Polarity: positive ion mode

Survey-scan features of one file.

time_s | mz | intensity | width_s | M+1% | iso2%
1024 | 651.664 | 3.5e1 | 3 | - | -
1024 | 611.618 | 3.2e1 | 10 | - | -
1024 | 521.470 | 2.5e1 | 3 | - | -
1024 | 609.614 | 5.1e1 | 12 | - | -
1024 | 574.520 | 4.7e1 | 4 | - | -
1024 | 633.606 | 4.3e1 | 10 | - | -
1024 | 619.586 | 3.9e1 | 6 | - | -
1024 | 600.538 | 3.7e1 | 6 | - | -
1024 | 327.244 | 2.6e1 | 8 | - | -
1024 | 720.728 | 2.2e1 | 5 | - | -
1024 | 505.440 | 1.8e1 | 4 | - | -
1025 | 595.597 | 4.9e1 | 8 | - | -
1025 | 621.600 | 4.9e1 | 3 | - | -
1025 | 670.621 | 4.8e1 | 7 | - | -
1025 | 103.959 | 3.7e1 | 5 | - | -
1025 | 484.482 | 2.1e1 | 8 | - | -
1025 | 129.992 | 1.8e1 | 5 | - | -
1025 | 158.964 | 1.6e1 | 8 | - | -
1025 | 734.723 | 1.6e1 | 4 | - | -
1025 | 146.982 | 5.0e1 | 32 | - | -
1025 | 567.568 | 4.5e1 | 5 | - | -
1025 | 623.625 | 4.3e1 | 7 | - | -
1025 | 102.127 | 3.9e1 | 39 | - | -
1025 | 535.490 | 3.5e1 | 5 | - | -
1025 | 533.479 | 3.3e1 | 4 | - | -
1025 | 394.346 | 1.7e1 | 6 | - | -
1025 | 467.416 | 1.7e1 | 4 | - | -
1025 | 389.244 | 1.2e1 | 5 | - | -
1026 | 672.634 | 4.6e1 | 11 | - | -
1026 | 716.699 | 3.5e1 | 12 | - | -
1026 | 677.499 | 2.2e1 | 5 | - | -
1026 | 484.384 | 1.7e1 | 3 | - | -
1026 | 708.746 | 1.6e1 | 5 | - | -
1026 | 546.491 | 4.1e1 | 7 | - | -
1026 | 628.574 | 3.8e1 | 5 | - | -
1026 | 640.575 | 3.3e1 | 3 | - | -
1026 | 701.673 | 2.0e1 | 2 | - | -
1026 | 555.437 | 2.0e1 | 3 | - | -
1026 | 584.485 | 1.9e1 | 2 | - | -
1026 | 710.648 | 1.9e1 | 4 | - | -
